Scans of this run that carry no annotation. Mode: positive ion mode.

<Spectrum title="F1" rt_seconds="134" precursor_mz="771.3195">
<mz>758.3638 658.7913 620.3482 501.1489 499.1556 498.6707 410.1698 409.6900 391.1687 368.1990 367.1604 348.2209 333.1293 306.0707 301.0777 296.1087 295.1512 294.8455 294.1570 293.2883 293.1520 276.1513 273.1525 271.1747 253.1051 209.0799 207.0748 197.1047 195.0862 181.0436 180.0567 179.0488 165.0253 164.0750 162.0193 116.0169</mz>
<int>6 8 8 8 6 6 8 7 6 7 6 6 6 7 8 6 6 6 35 6 100 7 6 7 6 7 7 7 7 8 22 80 8 7 12 7</int>
</Spectrum>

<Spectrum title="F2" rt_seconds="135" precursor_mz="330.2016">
<mz>330.2010 328.1367 321.1649 310.1719 310.0562 301.0992 300.1221 296.1163 293.2072 280.1955 275.1316 274.1218 267.0526 258.1908 254.2127 251.1263 249.1559 240.1066 237.1288 229.0778 215.1392 201.1038 200.1040 197.1304 185.0954 183.0646 181.0912 173.1066 172.1161 167.0672 163.0032 160.0798 155.1223 149.0591 137.0630 116.0730</mz>
<int>100 24 22 21 23 24 21 27 20 22 30 23 34 22 27 24 25 27 27 21 44 44 40 37 20 24 22 27 21 37 24 21 20 50 40 21</int>
</Spectrum>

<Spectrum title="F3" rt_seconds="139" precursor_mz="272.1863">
<mz>272.1845 267.0879 254.1490 253.1496 247.9642 245.1187 241.0173 237.1467 237.1140 235.1178 218.1196 217.1355 212.1377 209.1031 202.1035 202.0563 195.0691 175.0981 169.1233 167.1066 165.0893 149.0585 147.0811 140.1181 133.0526 132.0690 127.0416 125.0540 124.1226 123.1218 116.0513 115.0538 113.0588 101.0748 97.0631 91.0534</mz>
<int>100 12 9 9 7 12 9 9 13 7 11 13 8 11 22 11 16 13 10 18 9 9 9 11 11 16 7 10 13 8 11 13 10 11 11 13</int>
</Spectrum>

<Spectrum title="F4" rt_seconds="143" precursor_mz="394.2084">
<mz>394.2114 385.6754 379.1292 378.1487 377.3166 374.1209 357.2472 304.1136 298.0904 284.1566 266.1523 265.1169 253.1568 240.1450 239.1388 237.1291 225.1197 221.1307 215.0985 209.1354 209.0806 204.0718 201.1267 197.1166 194.0753 191.1732 159.0762 157.0805 156.0770 128.1103 120.0764 119.0486 111.0767 111.0607 110.0714 107.0883</mz>
<int>100 19 15 15 20 18 18 18 21 16 16 20 15 21 49 17 15 15 17 16 48 15 22 14 20 19 16 16 72 16 15 15 34 15 30 22</int>
</Spectrum>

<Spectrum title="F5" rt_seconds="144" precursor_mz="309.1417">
<mz>307.1300 307.0936 293.1820 293.1045 270.1176 268.9863 260.0344 251.1582 249.1078 246.1370 245.1912 245.1289 239.1235 237.1107 237.0340 234.0906 230.1736 224.1109 220.0747 215.1131 211.1302 207.0240 201.1267 195.1031 190.0514 184.0671 180.0825 179.0711 167.9372 162.0590 155.0134 137.0987 136.1118 133.0944 125.0522 117.0708</mz>
<int>57 38 40 49 43 45 55 49 32 28 70 38 62 51 45 66 64 60 60 60 57 40 57 100 43 66 53 57 13 53 38 60 36 60 51 62</int>
</Spectrum>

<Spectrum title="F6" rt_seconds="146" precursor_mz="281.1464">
<mz>281.1468 279.1154 277.0598 266.0470 265.1336 263.1284 263.0702 259.0208 258.9905 245.1402 237.1006 237.0175 229.1584 209.1171 207.0631 206.1128 188.1035 178.9983 175.1215 162.1342 161.0988 161.0684 158.9850 144.0344 143.1051 140.0306 139.0497 138.9839 133.0984 123.0487 121.0423 120.0835 113.0544 111.0770 107.0796 97.1041</mz>
<int>100 4 4 6 8 5 4 7 7 6 6 7 4 5 9 5 7 7 7 6 6 8 6 6 8 7 25 6 7 7 9 8 5 6 7 6</int>
</Spectrum>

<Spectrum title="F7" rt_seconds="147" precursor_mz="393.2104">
<mz>393.2110 375.1952 372.0925 342.1427 319.1514 301.1959 300.1095 298.0418 293.1525 286.1503 281.1229 279.1430 278.1523 267.1043 247.1343 234.0835 233.0765 226.0855 225.0805 225.0327 223.1035 222.0938 213.1341 209.1466 183.1039 181.0563 179.0708 136.0605 135.0889 123.0402 121.0996 120.0805 118.0834 111.0794 99.0808 92.0138</mz>
<int>100 3 4 3 3 4 3 4 3 3 4 3 4 3 3 3 4 4 3 3 3 3 3 3 3 4 4 3 3 3 3 4 3 3 3 3</int>
</Spectrum>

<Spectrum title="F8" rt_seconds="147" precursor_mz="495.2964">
<mz>495.2962 478.2799 466.2693 453.1549 452.2568 438.2511 435.2226 427.1411 423.2332 422.0405 421.2071 350.9584 324.1194 323.1449 310.1367 307.1238 298.1277 293.1013 271.0997 267.1599 266.1550 265.1456 253.0807 252.1086 250.0575 235.0693 229.2013 225.0902 193.0870 183.0770 167.0606 153.0507 152.1061 130.0833 112.1166 88.0347</mz>
<int>100 11 34 9 14 9 19 11 9 10 14 11 10 9 9 10 9 16 28 9 9 11 10 10 11 10 11 17 12 10 10 14 10 12 10 9</int>
</Spectrum>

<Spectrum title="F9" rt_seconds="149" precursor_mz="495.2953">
<mz>495.3001 482.1304 479.2602 452.2695 426.2281 414.1330 400.1537 372.1811 339.1363 336.0371 332.1895 323.1483 305.1365 299.1362 283.1491 281.1331 278.1126 272.1241 269.1624 269.1362 266.1097 265.1068 264.1479 255.1317 243.1434 225.0896 222.1058 219.0092 203.1026 173.1067 171.0481 162.0258 161.0993 150.9834 139.0783 112.0997</mz>
<int>100 21 20 19 21 24 25 20 22 19 22 41 25 19 29 48 24 21 18 33 18 19 21 24 19 19 21 19 18 19 22 23 18 19 18 23</int>
</Spectrum>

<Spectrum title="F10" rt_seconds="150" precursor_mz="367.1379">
<mz>365.1369 365.1066 350.1424 349.1414 335.0901 322.1035 311.1330 309.1235 267.1204 252.1019 244.1406 238.1567 237.1436 234.1172 206.1045 203.0965 201.1169 197.0740 196.0675 195.0627 195.0329 194.0868 193.0819 192.0712 189.0335 184.0912 183.0955 181.0479 177.0270 167.0165 148.0609 147.0497 115.1093 109.1067 102.0582 95.0478</mz>
<int>17 12 17 10 11 12 12 12 11 11 15 10 14 11 13 12 12 13 15 100 11 11 12 11 10 13 10 16 11 12 11 15 13 13 14 11</int>
</Spectrum>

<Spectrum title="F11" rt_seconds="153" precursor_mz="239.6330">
<mz>238.1172 236.1852 224.1374 223.1318 223.0892 221.0873 205.1226 199.1458 199.1014 197.0828 197.0157 193.0858 189.1181 188.1232 181.0912 179.0948 177.0910 176.1197 165.1280 165.0896 164.0269 163.1151 163.0752 162.0215 160.0949 158.1019 149.0977 144.0143 140.0500 135.0797 125.0654 116.0159 111.0983 86.0357 85.0268 76.0420</mz>
<int>29 28 51 71 30 22 24 24 31 32 24 22 31 38 23 25 25 23 23 23 30 25 100 75 29 29 24 23 36 27 25 43 27 22 43 37</int>
</Spectrum>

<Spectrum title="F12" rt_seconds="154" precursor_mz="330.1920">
<mz>328.1641 295.1849 277.1255 276.1400 275.1281 253.1216 253.0857 247.1093 241.0981 233.0798 231.1169 229.1290 218.9915 216.0807 215.1100 214.0859 210.0693 199.1458 199.0925 197.1220 195.1167 185.1307 184.1727 177.1095 176.1049 173.0577 162.0993 160.1201 151.0812 149.0968 149.0595 145.0189 116.0666 107.0490 101.0310 96.0887</mz>
<int>34 26 57 33 49 36 49 25 25 61 33 24 24 24 36 24 25 30 45 27 32 27 26 25 30 67 30 28 25 47 64 25 26 100 25 26</int>
</Spectrum>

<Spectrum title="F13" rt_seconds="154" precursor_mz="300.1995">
<mz>300.1950 283.1903 281.1697 267.1486 265.1555 254.1140 247.1094 245.1137 239.1017 237.1058 233.0794 229.1291 215.1092 204.0738 203.1122 203.0705 202.1056 191.1073 187.1113 187.0742 177.0990 173.0974 173.0595 159.0811 157.0680 150.0647 149.0585 137.0623 135.0844 131.0471 128.1036 125.0632 123.1166 119.0495 107.0449 102.0922</mz>
<int>100 26 40 23 27 41 23 67 30 23 23 23 24 38 35 83 65 44 27 23 22 60 40 25 32 22 63 23 25 46 29 25 40 23 25 54</int>
</Spectrum>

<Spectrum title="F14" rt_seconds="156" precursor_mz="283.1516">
<mz>283.1504 281.1519 267.1194 265.2002 265.1342 249.1478 247.1337 247.0528 231.0861 225.1140 223.0947 211.0861 207.1035 205.1222 204.1308 203.1021 202.1015 195.1108 187.1217 185.0923 179.1318 173.0958 166.1452 165.0918 159.0556 155.1046 149.0609 147.0690 141.0507 139.0522 131.0479 123.0798 112.0840 107.0859 99.0786 95.1149</mz>
<int>100 12 20 16 10 10 18 11 23 9 12 15 14 9 10 13 12 12 9 11 12 24 10 12 12 10 10 14 9 10 9 11 14 11 12 15</int>
</Spectrum>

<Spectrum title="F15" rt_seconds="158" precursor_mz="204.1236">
<mz>204.1263 187.0836 186.1109 173.0407 169.1335 169.0818 160.1197 159.1193 158.1188 131.0023 127.0730 123.0820 99.0826</mz>
<int>100 21 22 24 26 21 22 29 75 29 25 10 26</int>
</Spectrum>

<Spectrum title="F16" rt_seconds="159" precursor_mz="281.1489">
<mz>281.1476 279.1737 279.1429 265.1414 265.1001 265.0547 263.0871 262.0642 261.1076 251.0851 245.1346 237.0090 234.9929 226.0974 225.1043 199.1457 191.0902 187.1139 178.0675 177.0935 160.0570 159.0558 157.0878 153.0654 151.0997 139.0496 136.0581 131.0504 129.0723 121.0842 120.0841 115.0774 110.0303 108.0506 97.0613 95.0665</mz>
<int>100 10 9 15 5 6 5 6 5 6 5 6 5 9 5 5 5 6 6 6 5 6 5 7 5 9 6 7 5 9 17 5 5 5 6 5</int>
</Spectrum>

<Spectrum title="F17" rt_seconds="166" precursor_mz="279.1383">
<mz>268.0884 262.1739 261.1337 250.1017 248.1371 237.0889 230.1339 229.1471 228.0300 225.1713 225.0946 223.0118 211.1675 211.0800 195.1418 191.0655 190.1280 189.1133 184.1510 183.0986 179.1001 179.0655 177.0936 173.0935 169.0561 161.0336 155.0454 153.0384 152.0300 151.0494 147.0741 145.1028 131.0505 111.0815 103.0527 95.0840</mz>
<int>20 22 19 19 20 34 33 32 25 21 30 26 19 43 24 20 23 25 29 22 19 28 22 18 100 26 30 29 26 26 20 19 21 19 19 24</int>
</Spectrum>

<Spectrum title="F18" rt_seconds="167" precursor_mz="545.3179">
<mz>525.1863 431.1344 418.2074 392.1271 317.1479 310.0945 307.1488 296.0749 295.1641 293.1501 292.1157 291.1171 290.1941 290.1617 290.1222 289.1764 280.1419 279.1351 272.1537 271.1676 269.1241 258.1543 257.1519 257.1288 254.1375 227.1226 199.1654 199.0614 181.0509 168.0839 135.0865 130.0447 129.0657 126.0918 111.0799 97.0985</mz>
<int>18 18 19 16 33 16 32 19 18 31 17 43 40 44 18 100 22 70 21 16 17 19 53 17 18 17 23 20 24 18 20 21 77 16 45 19</int>
</Spectrum>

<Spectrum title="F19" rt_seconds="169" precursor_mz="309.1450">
<mz>309.1464 294.1522 293.1581 292.1370 291.1364 266.1906 265.1551 264.1864 251.1418 247.1423 230.1398 213.1252 196.9848 177.0616 176.0904 175.0771 135.0795 121.0391 118.0984 101.0609 95.0858</mz>
<int>100 6 10 9 16 9 12 6 6 11 10 8 8 7 10 5 13 11 9 7 8</int>
</Spectrum>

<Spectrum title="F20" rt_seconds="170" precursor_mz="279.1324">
<mz>279.1314 277.1200 263.1224 262.1284 262.1038 262.0829 261.1247 256.0955 243.1503 237.0946 231.1134 229.0593 219.0826 216.0862 216.0335 211.0804 210.0632 206.0617 204.1082 204.0627 198.0622 194.0719 191.1010 189.0117 169.0584 162.0230 159.0724 153.0224 152.0475 152.0323 151.0475 147.1102 136.0533 135.1165 123.0567 99.0449</mz>
<int>100 5 2 2 3 2 3 2 2 2 2 1 2 2 2 2 2 2 1 2 2 2 2 2 27 2 2 2 3 5 4 2 3 2 2 3</int>
</Spectrum>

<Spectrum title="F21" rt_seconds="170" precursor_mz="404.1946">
<mz>387.2672 371.1400 354.1641 343.1928 334.2428 297.1962 270.1044 269.1095 260.0946 257.1487 251.0975 249.1071 246.0956 242.1254 227.1628 223.1096 209.1146 207.1466 203.0285 202.0846 195.1192 191.1010 189.0884 185.0247 167.0681 165.0970 158.0701 147.1102 133.0710 129.0650 125.0986 121.1060 113.0751 111.0803 101.0708 97.9914</mz>
<int>18 18 31 22 19 25 19 27 21 31 18 18 34 20 21 17 17 29 19 18 18 22 17 23 20 19 18 17 17 100 23 20 39 18 23 20</int>
</Spectrum>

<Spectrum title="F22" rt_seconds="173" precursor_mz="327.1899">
<mz>327.1917 325.1752 315.1308 309.1615 308.0825 307.0853 295.1673 293.2119 292.2097 291.1881 289.1472 273.1935 266.1332 231.1418 223.1336 219.1012 215.1515 209.1502 207.1390 201.9922 199.0987 187.1363 181.0496 175.1187 175.0410 167.1075 162.0263 155.0632 143.1095 141.0562 139.0521 126.1012 109.0636 102.0869 99.0851 95.0494</mz>
<int>100 28 16 22 19 27 20 30 17 20 20 17 17 18 26 17 19 23 19 21 16 20 54 23 16 16 23 17 25 19 41 16 19 19 19 24</int>
</Spectrum>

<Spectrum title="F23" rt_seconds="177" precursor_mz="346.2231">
<mz>346.2227 312.1844 310.1645 309.2051 299.1840 277.1797 271.0930 270.1371 269.1380 231.1347 209.1492 201.1290 198.1506 197.1189 193.0662 185.1179 182.0516 179.1452 177.1199 175.1456 169.0819 167.0681 166.0709 164.1568 163.0789 162.1194 145.1074 143.1065 141.0674 139.0523 137.0602 127.0821 125.0607 111.0814 99.0809 85.0309</mz>
<int>100 6 8 7 5 6 5 6 12 5 5 7 5 6 11 11 7 7 5 7 5 9 6 5 6 6 6 5 7 5 9 6 7 7 5 7</int>
</Spectrum>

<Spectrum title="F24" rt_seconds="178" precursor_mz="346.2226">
<mz>346.2228 329.2410 329.1569 328.1659 327.1593 297.1379 296.1339 295.1319 293.2258 263.1116 243.0995 227.1405 217.1649 203.1045 188.0875 177.0877 175.0455 169.1259 165.0939 164.0788 163.0756 151.0737 147.1219 147.0847 145.0657 139.1157 138.0642 137.0597 134.0689 133.0665 123.0870 113.0567 109.0610 105.0698 103.0553 85.0648</mz>
<int>11 5 8 15 36 5 6 14 7 6 5 9 5 6 5 5 5 5 5 15 56 14 5 5 6 5 10 100 9 29 5 8 5 7 7 6</int>
</Spectrum>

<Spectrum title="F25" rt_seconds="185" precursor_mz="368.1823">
<mz>349.1786 349.1497 331.1371 324.1834 323.1015 307.1659 302.1813 299.1253 295.1980 275.1460 269.1815 261.1266 251.1953 239.1474 237.1393 236.1392 236.0440 235.0140 228.1620 223.1021 219.1002 218.1271 191.1465 183.0974 181.0587 179.1132 179.0465 177.0483 175.1139 156.0486 155.1071 135.1142 135.0355 134.1019 123.0423 110.0950</mz>
<int>15 14 14 16 18 13 13 16 13 14 15 18 20 13 25 100 13 14 15 13 13 65 15 16 17 14 13 13 14 13 14 13 15 14 16 13</int>
</Spectrum>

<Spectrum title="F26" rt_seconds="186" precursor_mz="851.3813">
<mz>295.1646 272.1688 271.1664 254.1380 147.0771 130.0499 125.0955</mz>
<int>12 18 100 6 6 5 10</int>
</Spectrum>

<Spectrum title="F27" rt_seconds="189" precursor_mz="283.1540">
<mz>283.1503 267.1615 267.1199 266.1704 242.1807 225.1126 220.0913 215.1062 204.1447 201.1115 201.0522 199.1001 194.1658 193.0934 189.1263 188.1171 185.1164 184.1071 183.1180 183.0945 180.1190 167.0729 165.0879 155.0870 153.1266 151.0390 149.0631 137.0950 134.0719 129.0537 124.0980 123.0796 121.0641 111.0790 108.0751 99.0440</mz>
<int>100 13 15 12 12 15 16 13 15 16 12 19 12 12 16 26 13 16 15 32 23 15 17 25 14 16 15 18 17 12 16 18 16 15 20 34</int>
</Spectrum>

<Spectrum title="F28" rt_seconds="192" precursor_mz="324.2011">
<mz>322.1814 322.1368 309.2086 307.1798 307.1521 306.2079 305.1786 289.1767 284.2708 278.2259 269.1333 267.1572 264.2000 256.1664 246.1871 241.0800 191.0741 189.0479 181.0556 180.0692 177.0118 173.0912 171.2151 163.1128 159.0737 141.0962 141.0441 139.0762 137.0638 133.0875 123.0427 114.9474 114.0697 113.0611 101.0571 97.0988</mz>
<int>14 16 10 31 18 16 16 11 10 16 10 10 13 10 11 11 10 12 21 13 10 13 14 12 10 10 11 15 11 17 13 11 21 100 10 12</int>
</Spectrum>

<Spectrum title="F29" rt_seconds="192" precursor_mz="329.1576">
<mz>329.1577 313.1613 311.1728 301.1342 297.2040 295.1865 295.1032 294.1803 293.1776 285.1176 277.1770 267.0935 261.1146 255.0775 245.1882 245.0915 242.0952 241.0429 238.1053 233.0437 225.1496 225.0899 221.0833 211.1658 209.1067 205.0602 199.1096 183.1037 171.0510 157.0557 151.0815 149.0591 125.0388 121.1042 119.0747 101.0211</mz>
<int>100 8 12 9 9 12 10 9 17 11 12 10 8 9 8 9 9 10 8 9 9 11 9 8 9 11 10 12 9 10 14 14 10 15 17 8</int>
</Spectrum>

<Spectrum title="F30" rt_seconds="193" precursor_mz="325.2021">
<mz>325.1972 323.1806 318.1744 308.1824 307.2106 307.1858 293.1735 291.1991 290.1956 289.1874 281.1200 279.1501 266.1295 250.1367 249.1456 235.1308 233.1714 228.0395 199.1096 196.1030 187.1524 178.0865 177.1257 175.1171 169.0487 167.0223 162.0615 159.1164 149.0945 117.0946 113.0613 101.0611 99.0453 95.0570 85.0633 85.0357</mz>
<int>100 25 18 16 20 17 17 18 21 17 18 18 21 18 14 21 19 15 17 18 14 16 17 18 17 18 17 18 19 15 38 16 19 15 22 20</int>
</Spectrum>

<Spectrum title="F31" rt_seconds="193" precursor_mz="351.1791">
<mz>351.1797 349.1546 335.0963 334.2074 319.1129 316.1422 315.2029 313.1784 305.2364 300.1743 297.1938 295.1990 292.1855 281.1601 275.1023 268.1150 267.1246 267.0874 258.0952 251.1740 251.1298 213.1316 211.0955 209.0836 197.1335 185.1201 184.0676 172.0813 163.1102 162.0615 161.1375 149.0931 149.0639 137.0521 129.0906 107.0389</mz>
<int>100 14 16 15 16 12 13 12 12 12 16 13 13 12 17 12 17 22 17 15 12 12 16 13 18 16 13 13 16 16 14 20 15 15 17 15</int>
</Spectrum>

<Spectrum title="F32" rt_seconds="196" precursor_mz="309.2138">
<mz>293.2182 293.1763 291.1339 290.1392 283.0320 281.1562 276.2193 267.1696 257.1549 251.2065 251.1839 249.1167 227.0776 223.8154 217.1210 209.1494 205.1596 198.1437 193.1200 192.1605 185.1061 169.1209 168.0788 167.1068 155.1092 149.0854 137.1031 135.1190 133.1033 125.0965 125.0519 123.0822 123.0402 117.0946 113.0590 95.0460</mz>
<int>47 47 51 61 100 40 40 44 74 91 40 47 61 84 56 89 84 53 51 40 47 46 56 100 67 51 44 49 47 49 39 47 44 63 56 60</int>
</Spectrum>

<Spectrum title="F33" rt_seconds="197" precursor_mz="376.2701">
<mz>376.2693 374.2515 374.1800 360.2109 347.1482 344.2157 343.2078 322.2110 303.1723 299.1806 291.2051 287.0907 283.0860 239.1229 209.1263 202.1131 197.0994 195.1582 195.1388 193.1202 176.1301 171.1365 153.0949 149.1292 145.0511 144.1030 144.0777 139.1392 137.1322 135.1189 133.1102 124.1205 123.0789 107.0860 95.0886 85.0226</mz>
<int>100 24 3 3 3 3 3 3 4 3 3 3 3 3 3 4 3 3 3 3 4 5 3 3 12 6 3 3 3 5 3 3 3 3 8 3</int>
</Spectrum>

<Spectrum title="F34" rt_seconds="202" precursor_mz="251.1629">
<mz>251.1626 237.0063 236.1487 235.1001 234.7857 234.1471 233.1104 215.1452 206.1595 199.1741 195.1058 194.1251 193.0805 191.0684 190.0815 182.1031 179.1403 175.1170 175.0669 172.1308 169.1004 149.0517 134.9734 133.0622 131.0871 113.0591 111.0439 109.1008 105.0761</mz>
<int>100 15 9 12 7 12 12 14 10 12 9 12 17 10 13 15 12 12 10 10 13 14 12 15 9 13 10 6 15</int>
</Spectrum>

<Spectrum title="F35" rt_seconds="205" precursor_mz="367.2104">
<mz>367.2092 365.3464 365.2404 365.1900 365.1544 359.1607 349.1985 347.1824 341.1556 331.2003 315.1901 309.1716 293.1388 291.1563 279.1558 266.1513 252.1284 251.1262 237.1007 235.0995 234.0320 204.1366 188.1010 187.1027 183.1037 181.0372 177.0959 166.0682 165.1212 159.0481 156.1879 124.0472 117.0898 107.0756 104.0495 99.0441</mz>
<int>100 16 23 48 22 13 22 21 18 13 16 22 21 27 16 13 22 40 15 13 16 12 14 12 36 13 13 13 17 16 13 13 13 26 12 13</int>
</Spectrum>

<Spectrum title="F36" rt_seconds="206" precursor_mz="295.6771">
<mz>294.1677 280.1424 279.1841 279.1375 278.1822 277.1778 267.1566 261.1816 255.1646 253.1218 244.1753 238.0926 225.0902 222.1175 211.0745 189.0640 186.1046 179.0477 165.1305 164.0182 163.0641 162.1122 162.0184 161.0993 153.1468 153.0531 150.1402 150.0966 149.0928 147.1152 144.0181 132.0623 125.0936 123.0756 101.0609 99.0815</mz>
<int>60 42 42 80 90 49 39 54 39 68 39 42 100 44 95 49 39 91 51 70 37 57 75 39 39 37 46 38 41 75 41 42 37 37 38 80</int>
</Spectrum>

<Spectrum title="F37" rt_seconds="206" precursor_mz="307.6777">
<mz>300.1634 299.1912 291.1938 288.1964 280.1446 256.1595 251.1221 245.1191 240.1589 233.1084 199.1163 197.1303 196.1378 193.1079 185.1333 177.1292 169.0852 162.0637 162.0246 156.0760 149.1002 144.9828 144.1042 144.0093 140.0240 133.0988 130.0901 127.1181 124.0829 120.0905 118.0185 108.0437 102.0503 101.0549 83.0511</mz>
<int>47 45 70 62 42 55 43 45 42 43 43 41 55 43 47 43 42 53 100 70 43 43 45 84 43 57 43 45 45 42 45 73 46 47 42</int>
</Spectrum>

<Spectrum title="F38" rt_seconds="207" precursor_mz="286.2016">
<mz>286.2021 269.2045 267.1401 260.1204 259.2090 250.1171 247.1622 240.0291 227.1328 213.1601 212.1466 212.1002 199.1484 199.1119 198.1044 193.0911 192.0741 191.1314 184.1738 184.1292 179.0946 175.1535 174.0930 170.0518 169.1001 163.0437 159.1185 157.1027 146.0782 145.1027 143.0922 137.0611 133.0987 123.0556 97.0651 85.0281</mz>
<int>100 16 11 7 7 7 7 7 9 15 9 8 7 8 10 7 10 10 18 8 7 7 9 8 10 12 8 13 11 11 7 7 7 13 7 8</int>
</Spectrum>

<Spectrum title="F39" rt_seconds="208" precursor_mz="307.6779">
<mz>298.6848 291.1576 274.1478 273.1595 258.1681 254.1330 254.0949 251.1235 250.1045 242.1658 242.0729 229.1047 197.1441 196.1360 193.1299 190.0976 183.1038 182.0463 177.1305 173.1143 172.1174 170.1141 169.1182 168.1381 162.0247 159.0783 156.0957 150.1352 149.0940 147.1151 146.0686 135.0819 118.0141 107.0906 95.0490 93.0697</mz>
<int>71 58 65 56 65 63 69 100 58 56 63 56 58 52 75 60 52 54 56 65 52 90 88 58 88 60 60 54 67 52 63 52 71 73 75 65</int>
</Spectrum>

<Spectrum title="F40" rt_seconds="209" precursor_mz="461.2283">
<mz>461.2277 445.2275 427.2671 425.2614 424.2086 349.2064 332.1487 257.1214 250.1389 239.1315 234.0849 233.2009 233.0812 230.1244 220.1093 213.1279 211.1422 211.0802 207.0977 205.1087 202.0587 201.0559 195.0948 189.1348 184.0750 183.0982 179.1451 177.1250 171.0498 169.0947 155.0525 144.1015 130.0850 123.1107 101.0687 99.0469</mz>
<int>100 8 8 9 8 10 8 9 8 17 10 10 16 9 8 8 8 9 9 7 11 96 8 10 8 7 7 8 15 8 9 8 8 8 8 8</int>
</Spectrum>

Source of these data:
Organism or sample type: Homo sapiens
Instrument: maXis
Study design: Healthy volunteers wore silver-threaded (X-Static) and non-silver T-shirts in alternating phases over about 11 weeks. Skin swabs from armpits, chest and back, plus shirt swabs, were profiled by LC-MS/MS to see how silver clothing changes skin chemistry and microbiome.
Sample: method: reverse phase C18, positive ESI, Maxis Impact II; clinical group: healthy; time: Week 11; material: skin swab, armpit
Dataset: Lululemon clothes study
